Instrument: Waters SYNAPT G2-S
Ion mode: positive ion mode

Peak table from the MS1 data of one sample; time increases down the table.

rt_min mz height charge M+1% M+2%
0.16 125.082 2.6e2 - - -
0.28 234.942 1.0e2 - - -
0.29 138.989 2.4e2 - - -
0.29 195.089 1.3e2 - - -
0.30 226.149 3.5e2 - - -
0.38 165.053 9.3e1 - - -
0.38 116.950 7.8e1 - - -
0.44 149.060 1.4e2 - - -
0.46 195.174 1.2e2 - - -
0.51 262.856 2.4e2 - - -
0.51 179.107 1.7e2 - - -
0.51 179.917 1.7e2 - - -
0.51 100.932 1.4e2 - - -
0.52 136.075 3.7e2 - - -
0.52 132.044 3.1e2 - - -
0.82 200.091 3.7e2 - - -
1.07 349.138 3.7e2 - - -
1.07 221.116 3.0e2 - - -
1.07 124.991 2.5e2 - - -
1.15 353.083 2.6e2 - - -
1.15 213.075 1.9e2 - - -
1.21 105.033 3.0e2 - - -
1.21 183.064 2.7e2 - - -
1.29 237.085 3.3e2 - - -
1.29 213.110 1.4e2 - - -
1.35 232.984 3.6e2 - - -
1.35 215.970 3.2e2 - - -
1.35 269.159 3.2e2 - - -
1.35 131.950 3.1e2 - - -
1.35 143.002 3.1e2 - - -
1.35 159.957 3.0e2 - - -
1.35 253.116 2.8e2 - - -
1.40 124.956 2.7e2 - - -
1.40 187.125 2.4e2 - - -
1.54 251.236 2.8e2 - - -
1.62 115.039 2.4e2 - - -
2.09 230.080 3.4e2 - - -
2.22 203.106 3.3e2 - - -
2.42 223.109 2.6e2 - - -
2.48 217.123 3.2e2 - - -
